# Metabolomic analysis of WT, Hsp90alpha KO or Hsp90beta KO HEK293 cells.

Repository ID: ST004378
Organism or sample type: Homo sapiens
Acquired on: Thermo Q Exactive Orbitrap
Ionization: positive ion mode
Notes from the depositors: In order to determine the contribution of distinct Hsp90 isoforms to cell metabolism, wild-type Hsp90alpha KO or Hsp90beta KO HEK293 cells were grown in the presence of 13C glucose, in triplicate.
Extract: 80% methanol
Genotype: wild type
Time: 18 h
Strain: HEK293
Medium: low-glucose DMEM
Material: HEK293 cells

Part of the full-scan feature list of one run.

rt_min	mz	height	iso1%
1.99	81.045	1.5e6	-
2.10	102.128	2.8e6	-
2.16	83.060	2.5e6	-
2.23	83.060	2.2e6	-
2.36	83.060	1.9e6	-
2.40	102.128	2.7e6	-
2.45	102.128	2.8e6	-
2.67	114.091	5.3e6	7
2.67	83.060	1.7e6	-
2.85	81.045	1.5e6	-
2.89	267.145	2.9e6	12
2.89	83.060	1.8e6	-
2.91	244.190	4.1e5	13
2.93	124.087	1.4e6	-
3.02	125.071	8.0e5	-
3.18	83.060	1.6e6	-
3.24	123.055	1.8e6	9
3.24	298.096	1.3e6	12
3.40	102.128	3.0e6	-
3.40	81.045	1.5e6	-
3.51	167.093	7.1e5	8
3.75	74.096	3.9e5	-
3.77	134.060	3.8e5	-
3.86	170.081	1.6e7	9
3.86	83.060	2.5e6	-
3.86	152.071	1.9e6	9
3.86	134.060	5.5e5	8
3.90	81.045	1.6e6	-
3.95	102.128	2.9e6	-
3.95	83.060	2.4e6	-
4.01	102.128	2.9e6	-
4.16	246.170	5.0e6	13
4.16	283.122	4.1e5	-
4.23	83.060	2.0e6	-
4.23	168.065	5.1e5	9
4.56	102.128	2.8e6	-
4.60	81.045	1.5e6	-
4.65	81.045	1.4e6	-
4.80	102.128	2.7e6	-
4.82	83.060	2.5e6	-
